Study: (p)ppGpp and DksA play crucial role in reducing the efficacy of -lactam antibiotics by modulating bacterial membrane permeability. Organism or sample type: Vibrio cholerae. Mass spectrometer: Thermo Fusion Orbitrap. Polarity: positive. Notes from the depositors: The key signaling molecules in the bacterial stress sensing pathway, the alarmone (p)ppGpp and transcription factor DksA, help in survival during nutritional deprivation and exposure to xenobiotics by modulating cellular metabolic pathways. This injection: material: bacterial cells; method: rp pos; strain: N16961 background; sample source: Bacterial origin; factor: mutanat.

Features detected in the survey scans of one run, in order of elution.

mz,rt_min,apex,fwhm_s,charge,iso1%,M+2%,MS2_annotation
376.3423,11.09,4.1e6,9,1,22,2,MG 18:0; C21H42O4 [M+NH4]+
739.6057,11.09,3.9e6,7,1,46,11,
341.3051,11.09,1.6e6,7,1,23,2,C21H41O3+
537.3947,11.09,6.3e5,14,1,31,6,
443.2680,11.09,5.0e5,11,1,22,4,
730.5379,11.09,3.1e5,27,1,47,19,PE 35:2; C40H76NO8P [M+H]+
397.2715,11.09,3.0e5,9,1,24,6,
427.2905,11.09,2.3e5,9,1,29,13,
459.2403,11.09,1.9e5,9,1,22,36,
557.4437,11.09,1.9e5,9,1,26,-,
801.5763,11.09,7.1e4,7,1,47,-,
267.2683,11.09,5.5e4,9,-,-,-,
716.5225,11.12,2.8e6,21,1,43,-,PE 34:2; C39H74NO8P [M+H]+
549.4877,11.12,5.6e5,64,-,-,-,C35H65O4+
718.6318,11.12,2.6e5,7,1,49,13,
746.5695,11.12,2.5e5,53,1,45,13,
720.5549,11.12,6.8e4,25,1,58,17,
695.4857,11.12,4.8e4,20,1,38,-,
338.3419,11.15,7.1e6,9,1,24,3,
596.5978,11.15,5.4e6,19,1,43,9,C38H78NO3+
360.3238,11.15,6.2e5,5,1,23,-,
532.4395,11.15,3.4e5,46,1,28,6,
515.4129,11.15,2.7e5,43,1,36,6,
284.2948,11.15,2.0e5,18,1,18,-,C18H38NO+
704.5226,11.15,1.4e5,53,1,42,11,PE 33:1; C38H74NO8P [M+H]+
675.6760,11.15,1.3e5,7,-,-,-,
416.3558,11.15,1.0e5,9,-,-,-,
717.4680,11.15,7.9e4,53,-,-,-,
524.4755,11.15,7.0e4,43,1,23,-,
341.2663,11.15,6.0e4,7,-,-,-,
484.4726,11.18,2.1e6,7,1,31,5,C30H62NO3+
480.3088,11.21,6.6e6,7,1,26,4,LPE 18:1; C23H46NO7P [M+H]+
502.2905,11.21,2.7e5,7,-,-,-,LPE 18:1; C23H46NO7P [M+Na]+
344.3160,11.21,1.6e5,7,-,-,-,
660.4598,11.24,3.9e5,12,1,37,-,PE 30:2; C35H66NO8P [M+H]+
584.5613,11.24,9.3e4,12,1,34,-,
339.2507,11.27,5.2e4,5,-,-,-,
713.4922,11.30,2.3e5,27,1,23,-,
393.2401,11.30,6.1e4,7,-,-,-,
690.5072,11.33,1.6e7,21,1,41,9,
540.5353,11.33,5.9e6,12,1,37,7,C34H70NO3+
526.4315,11.33,2.5e5,11,1,30,5,C27H60NO8+
443.3344,11.33,2.4e5,11,1,25,-,
487.3606,11.33,2.3e5,11,1,24,3,
570.4576,11.33,2.0e5,11,1,32,6,
531.3868,11.33,1.8e5,11,1,27,-,
485.2875,11.33,1.8e5,9,1,23,-,
575.4129,11.33,1.4e5,11,1,34,-,
356.7419,11.33,1.4e5,25,2,51,-,
614.4840,11.33,1.3e5,11,1,33,-,
467.2769,11.33,1.3e5,9,1,22,-,
399.3082,11.33,1.1e5,9,1,22,-,
619.4390,11.33,1.0e5,11,1,32,-,
465.3787,11.33,1.0e5,11,1,28,-,
507.2695,11.33,9.1e4,7,-,-,-,
612.5927,11.33,9.1e4,12,1,46,-,
658.5104,11.33,8.3e4,11,1,36,-,
421.3525,11.33,8.2e4,9,1,17,-,
553.4311,11.33,6.7e4,11,1,29,-,
372.7168,11.33,6.6e4,25,2,43,-,
394.3529,11.33,6.0e4,11,1,26,-,
377.3263,11.33,6.0e4,11,-,-,-,
482.4052,11.36,2.4e5,11,1,27,-,C25H56NO7+
438.3790,11.36,1.5e5,11,1,25,-,
409.3289,11.36,1.2e5,9,1,25,-,
300.2898,11.36,1.2e5,7,-,-,-,
509.4050,11.36,7.7e4,11,1,31,-,
427.3894,11.36,5.6e4,7,-,-,-,
712.4887,11.39,5.5e5,27,-,-,-,
709.4803,11.39,1.3e5,21,2,74,-,
364.7307,11.42,4.6e5,25,2,43,-,
256.2635,11.42,2.5e5,7,-,-,-,
356.3524,11.42,1.3e5,9,1,24,-,
568.5666,11.45,3.5e6,16,1,40,8,C36H74NO3+
353.2663,11.48,1.8e6,7,1,19,-,
313.2738,11.48,1.1e6,7,1,20,-,C19H37O3+
427.3031,11.48,4.0e5,7,1,23,-,
331.2843,11.48,3.3e5,7,1,20,-,
670.4678,11.48,2.9e5,11,1,43,10,C40H64NO7+
387.3105,11.48,1.9e5,7,1,24,-,
415.2368,11.48,1.8e5,7,-,-,-,
422.3477,11.48,1.3e5,7,-,-,-,C22H48NO6+
675.4231,11.48,1.1e5,11,1,41,-,
529.8690,11.48,9.6e4,5,2,53,-,
399.2592,11.48,8.3e4,5,-,-,-,
405.3211,11.48,6.6e4,7,-,-,-,
494.3241,11.51,2.6e5,7,1,30,7,
101.0962,11.51,1.7e5,85,-,-,-,
662.4757,11.54,1.3e6,14,1,38,7,
511.3032,11.54,1.7e5,7,1,29,-,
259.2057,11.54,1.5e5,14,1,19,-,C18H27O+
493.2926,11.54,1.2e5,7,1,24,-,
533.2851,11.54,9.5e4,9,1,23,-,
732.5173,11.54,7.4e4,14,1,45,-,
336.3262,11.54,6.7e4,9,-,-,-,
350.7150,11.54,5.5e4,14,2,42,-,
721.5012,11.57,1.9e5,66,-,-,-,C38H73O10P [M+H]+
738.5279,11.57,1.7e5,60,-,-,-,PG 32:1; C38H73O10P [M+NH4]+
764.5435,11.57,6.0e4,25,1,39,-,
743.4833,11.60,2.6e5,30,1,46,-,C38H73O10P [M+Na]+
550.4911,11.60,2.1e5,67,1,16,-,
87.0806,11.60,1.1e5,82,-,-,-,
740.5207,11.60,8.2e4,11,1,51,-,
378.7468,11.60,7.7e4,12,-,-,-,
769.4991,11.60,7.6e4,28,-,-,-,
369.7498,11.60,6.5e4,11,-,-,-,
591.4962,11.60,5.9e4,14,1,35,-,
722.4879,11.60,5.8e4,9,2,92,-,
771.5155,11.60,5.7e4,26,1,49,-,
586.5407,11.60,5.3e4,16,1,40,-,
339.1843,11.63,1.9e5,7,-,-,-,
228.2322,11.63,1.0e5,7,-,-,-,
504.8508,11.63,6.7e4,10,-,-,-,
663.4546,11.63,5.3e4,23,1,47,-,
529.8690,11.66,6.4e4,12,-,-,-,
406.3293,11.66,4.9e4,18,1,26,-,
353.2663,11.69,3.4e7,9,1,20,2,
716.5227,11.69,8.5e6,19,1,44,-,PE 34:2; C39H74NO8P [M+H]+
683.5434,11.69,8.2e6,9,1,42,10,
331.2844,11.69,8.0e6,9,1,21,2,
348.3110,11.69,5.0e6,9,1,19,2,MG 16:0; C19H38O4 [M+NH4]+
313.2738,11.69,3.0e6,9,1,21,2,C19H37O3+
718.5387,11.69,1.8e6,23,1,45,11,PE 34:1; C39H76NO8P [M+H]+
515.3963,11.69,1.8e6,9,2,67,-,
680.5346,11.69,1.6e6,5,2,86,-,
507.4074,11.69,3.5e5,7,2,71,-,
431.2091,11.69,2.4e5,9,1,20,41,
575.5034,11.69,1.7e5,28,1,38,-,
634.4441,11.69,1.6e5,12,1,38,-,
695.0070,11.69,1.4e5,9,2,75,-,
577.5195,11.69,1.1e5,30,1,49,-,
282.2792,11.69,1.0e5,9,-,-,-,
700.0264,11.69,9.0e4,7,2,98,-,
271.2631,11.69,5.7e4,9,-,-,-,
678.5068,11.69,5.3e4,25,1,52,-,
415.2368,11.71,2.1e6,10,1,21,3,
369.2402,11.71,8.8e5,9,1,22,7,
745.5134,11.71,6.5e5,9,1,43,23,
708.0151,11.71,5.1e5,9,2,86,-,
391.2842,11.71,5.0e5,12,1,28,-,
399.2591,11.71,4.1e5,10,1,24,15,
743.5430,11.71,2.0e5,9,-,-,-,
350.2579,11.71,1.5e5,7,2,44,-,
729.5361,11.71,1.2e5,9,-,-,-,
239.2369,11.71,9.5e4,9,-,-,-,
730.5388,11.71,8.7e4,9,1,28,-,
439.2033,11.71,8.1e4,10,1,17,48,
407.2749,11.71,8.1e4,9,1,23,-,
355.0366,11.71,7.6e4,7,-,-,-,
749.5335,11.71,5.9e4,26,1,43,-,
419.2295,11.71,5.0e4,10,-,-,-,
710.5042,11.71,4.8e4,10,-,-,-,
413.2662,11.74,4.5e5,9,1,27,-,
542.8768,11.74,2.4e5,10,2,74,-,
556.5299,11.77,5.9e4,16,1,38,-,
512.5039,11.80,1.6e6,14,1,35,6,C32H66NO3+
738.5043,11.80,3.6e5,16,1,42,-,C39H74NO8P [M+Na]+
496.4209,11.80,6.1e4,11,1,25,-,
377.7385,11.83,7.3e5,12,2,41,-,
378.7467,11.83,1.3e5,12,2,55,-,
364.7307,11.83,1.2e5,12,-,-,-,
369.7497,11.83,1.2e5,11,2,53,-,
87.0806,11.83,9.6e4,25,-,-,-,
457.3500,11.83,7.8e4,11,1,27,-,
735.4961,11.83,7.3e4,9,2,85,-,
759.4476,11.83,6.3e4,16,1,48,-,
166.9849,11.83,5.3e4,37,-,-,-,
102.9704,11.95,1.2e5,41,-,-,-,
101.0033,11.95,7.6e4,39,-,-,-,
116.9861,11.98,1.1e6,41,1,3,1,
84.9599,11.98,4.6e5,39,-,-,-,
134.9966,11.98,4.6e5,41,1,2,-,
133.0347,11.98,2.3e5,59,1,13,16,
149.0123,12.01,4.8e5,37,1,3,-,
297.2400,12.01,3.8e5,78,-,-,-,
101.0085,12.01,5.0e4,50,-,-,-,
283.2244,12.04,2.1e5,78,1,17,-,C15H32NaO3+
140.9525,12.04,6.9e4,32,-,-,-,
301.1687,12.10,1.5e5,44,1,15,-,
162.9914,12.10,9.5e4,28,-,-,-,
155.0295,12.16,1.0e5,34,-,-,-,
298.2433,12.16,6.6e4,81,-,-,-,
127.0347,12.19,1.1e5,37,-,-,-,
141.0139,12.19,4.8e4,37,-,-,-,
162.9914,12.36,7.2e4,11,-,-,-,
114.0915,12.42,4.1e5,230,-,-,-,C6H12NO+
118.9791,12.42,5.6e4,82,-,-,-,
150.9689,12.45,5.7e4,74,-,-,-,
162.9914,12.54,5.5e4,37,-,-,-,
149.0026,12.57,3.7e5,55,1,4,-,
181.0287,12.57,6.4e4,50,-,-,-,
125.0390,12.60,1.8e5,51,-,-,-,
121.0077,12.60,7.7e4,53,-,-,-,
153.0339,12.63,7.5e4,57,-,-,-,
81.0700,12.93,1.3e5,73,-,-,-,
153.1274,13.01,2.5e5,43,-,-,-,
137.1326,13.07,4.7e5,78,1,13,-,
